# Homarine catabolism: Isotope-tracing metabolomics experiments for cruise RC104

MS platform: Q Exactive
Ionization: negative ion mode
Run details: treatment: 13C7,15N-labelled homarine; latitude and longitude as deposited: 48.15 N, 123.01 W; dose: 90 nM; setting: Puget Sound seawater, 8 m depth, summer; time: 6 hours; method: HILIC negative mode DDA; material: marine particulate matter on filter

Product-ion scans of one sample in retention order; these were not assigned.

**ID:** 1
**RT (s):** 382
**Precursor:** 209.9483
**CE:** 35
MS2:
61.9871  100.0
141.0005  17.2
156.0116  16.2
209.9485  52.1

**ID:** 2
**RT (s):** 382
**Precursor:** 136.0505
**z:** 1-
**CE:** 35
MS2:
61.9871  36.5
63.9612  27.6
65.0133  34.1
65.9973  36.2
73.0129  25.3
73.9680  27.9
75.8909  34.0
79.9558  36.2
101.0965  29.3
108.1017  24.5
109.0393  30.9
109.9408  56.9
118.0397  49.9
129.0200  28.8
136.0507  100.0

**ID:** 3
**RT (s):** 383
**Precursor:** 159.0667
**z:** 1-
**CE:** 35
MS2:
59.0127  4.5
61.9871  74.6
65.0132  27.2
74.9926  9.9
78.9176  100.0
85.0283  5.5
90.0085  5.4
91.0290  9.4
93.0526  14.2
97.0282  5.8
97.0646  9.0
106.0398  34.5
113.0957  4.7
115.0755  17.0
118.0398  15.0
118.9409  11.5
119.0476  11.0
132.0556  34.3
141.0547  4.3
159.0665  46.1

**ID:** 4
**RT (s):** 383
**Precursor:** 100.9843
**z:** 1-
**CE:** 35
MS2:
55.0330  36.1
56.9946  100.0
58.0286  89.1
67.0674  47.0
70.0241  36.8
74.9925  96.3

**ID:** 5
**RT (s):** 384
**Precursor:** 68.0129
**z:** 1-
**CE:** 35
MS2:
50.0024  39.6
65.9973  3.1
68.0129  100.0

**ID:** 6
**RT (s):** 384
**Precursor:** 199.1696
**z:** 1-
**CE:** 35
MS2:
61.9871  12.5
62.0061  2.8
91.0019  2.6
104.0934  2.9
155.0705  5.5
159.1790  2.9
199.1698  100.0

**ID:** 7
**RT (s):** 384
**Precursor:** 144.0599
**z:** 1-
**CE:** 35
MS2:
50.0522  34.9
65.0133  55.6
65.9972  60.2
66.8895  29.4
72.9265  31.0
74.0160  32.2
76.0236  29.4
76.0493  31.8
99.9245  100.0
118.0399  43.7

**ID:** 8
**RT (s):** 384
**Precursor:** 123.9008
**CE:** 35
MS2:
51.9558  1.2
61.9871  4.7
72.0955  1.4
82.0285  2.2
82.0398  4.7
104.9177  1.4
110.0742  1.3
123.9009  100.0

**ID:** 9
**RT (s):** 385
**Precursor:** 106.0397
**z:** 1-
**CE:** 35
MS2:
59.9953  3.8
64.0180  9.9
65.0133  14.7
79.0289  0.8
106.0398  100.0

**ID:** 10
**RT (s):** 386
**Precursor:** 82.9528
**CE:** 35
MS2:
66.9580  5.2
82.9529  100.0

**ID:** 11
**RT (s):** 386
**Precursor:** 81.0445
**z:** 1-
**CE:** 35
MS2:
64.0180  5.5
65.0133  18.0
81.0446  100.0

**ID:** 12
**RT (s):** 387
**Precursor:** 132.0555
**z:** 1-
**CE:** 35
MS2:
59.9699  4.3
64.0180  7.8
65.0133  17.4
67.0289  70.7
77.0131  9.4
80.8950  4.9
81.0445  17.6
88.8713  4.5
91.0289  98.6
93.0000  10.1
105.0446  32.7
132.0557  100.0
